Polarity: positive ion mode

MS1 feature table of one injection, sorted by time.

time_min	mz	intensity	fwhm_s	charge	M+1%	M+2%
2.14	255.942	1.3e4	4	-	-	-
2.14	409.170	6.4e3	2	2	39	-
2.15	424.196	1.3e4	2	2	46	-
2.15	236.070	7.0e3	6	-	-	-
2.15	247.128	1.7e4	2	-	-	-
2.15	201.125	3.8e3	3	-	-	-
2.16	404.222	3.8e3	2	3	56	-
2.16	595.304	4.5e3	2	2	53	-
2.16	129.979	4.2e3	32	-	-	-
2.16	173.165	4.1e3	2	-	-	-
2.17	232.154	2.5e4	2	-	-	-
2.18	561.158	1.6e4	2	-	-	-
2.18	559.158	1.2e4	2	1	25	-
2.18	309.042	1.0e4	2	-	-	-
2.18	563.153	7.6e3	2	-	-	-
2.18	211.102	7.1e3	2	-	-	-
2.18	291.079	5.7e3	2	-	-	-
2.18	595.134	4.2e3	1	-	-	-
2.18	307.044	4.2e3	2	-	-	-
2.18	311.039	4.0e3	2	-	-	-
2.18	319.040	3.9e3	3	-	-	-
2.18	117.048	1.8e4	2	-	-	-
2.20	207.110	2.8e4	2	1	9	-
2.20	257.975	6.2e3	4	-	-	-
2.20	209.126	3.7e3	3	-	-	-
2.20	201.043	1.0e4	2	-	-	-
2.20	98.537	4.4e3	2	-	-	-
2.21	272.936	7.4e3	6	-	-	-
2.21	516.761	4.0e3	2	-	-	-
2.21	426.969	4.0e3	2	2	41	-
2.21	427.221	3.9e3	3	-	-	-
2.21	449.247	4.7e3	1	3	77	-
2.22	334.160	6.4e3	2	1	20	-
2.22	231.910	4.9e3	2	-	-	-
2.22	297.169	3.2e4	2	2	36	-
2.22	267.139	1.0e4	2	-	-	-
2.22	446.261	4.7e3	2	1	26	-
2.22	329.059	3.7e3	2	-	-	-
2.23	236.073	5.9e3	5	-	-	-
2.23	70.013	5.4e3	86	-	-	-
2.23	218.977	5.2e3	27	-	-	-
2.23	228.100	4.9e3	2	-	-	-
2.23	472.757	1.6e4	2	2	49	-
2.23	517.262	1.1e4	3	1	23	-
2.23	384.187	1.0e4	2	-	-	-
2.23	729.414	5.0e3	2	1	45	-
2.23	256.459	4.9e3	2	-	-	-
2.23	630.345	4.2e3	3	1	27	-
2.24	302.195	3.0e4	2	-	-	-
2.24	485.360	9.2e3	2	-	-	-
2.25	185.023	7.7e3	56	-	-	-
2.26	536.801	4.6e3	2	-	-	-
2.26	169.045	4.6e3	89	-	-	-
2.26	89.507	3.6e3	88	-	-	-
2.26	586.339	1.4e4	2	2	63	-
2.26	480.261	7.0e3	2	2	52	-
2.26	229.152	6.6e3	4	-	-	-
2.26	270.191	5.5e3	3	-	-	-
2.26	404.210	4.0e3	2	3	60	-
2.26	266.648	3.9e3	2	-	-	-
2.27	202.013	5.8e3	76	-	-	-
2.27	318.176	4.1e3	2	3	36	-
2.28	218.151	7.2e3	64	-	-	-
2.28	604.285	4.2e3	2	2	49	-
2.28	554.288	4.0e3	2	-	-	-
2.28	476.756	3.6e3	2	-	-	-
2.28	454.741	6.6e3	2	2	53	-
2.28	297.495	4.3e3	2	3	58	-
2.29	279.092	7.4e3	19	-	-	-
2.29	501.257	5.0e3	2	-	-	-
2.29	359.657	3.9e3	3	2	39	-
2.29	529.287	3.8e3	2	3	71	-
2.29	340.684	1.3e4	3	2	34	-
2.29	446.262	6.9e3	3	1	30	-
2.30	136.062	2.4e4	2	-	-	-
2.30	239.149	1.4e4	2	-	-	-
2.30	320.080	7.3e3	3	-	-	-
2.30	424.249	4.9e3	2	3	79	-
2.30	142.976	2.5e4	25	-	-	-
2.30	561.818	5.1e3	2	-	-	-
2.30	360.018	4.8e3	2	-	-	-
2.30	544.057	3.8e3	2	2	36	-
2.31	477.257	6.7e3	2	3	69	-
2.31	230.141	5.1e3	5	-	-	-
2.31	515.940	4.5e3	3	3	79	-
2.31	394.949	3.7e3	2	-	-	-
2.31	568.744	1.2e4	2	-	-	-
2.31	557.751	1.0e4	3	2	59	-
2.31	272.933	7.2e3	2	-	-	-
2.31	569.319	6.7e3	2	-	-	-
2.31	394.228	3.8e3	3	-	-	-
2.31	500.734	3.6e3	2	-	-	-
2.32	557.757	1.1e4	3	2	56	-
2.32	569.068	6.6e3	2	2	76	-
2.32	393.971	5.8e3	2	-	-	-
2.32	236.070	5.2e3	12	-	-	-
2.32	524.958	4.7e3	2	3	79	-
2.32	236.999	4.5e3	10	-	-	-
2.32	546.766	3.8e3	2	-	-	-
2.33	276.181	2.7e4	2	1	12	-
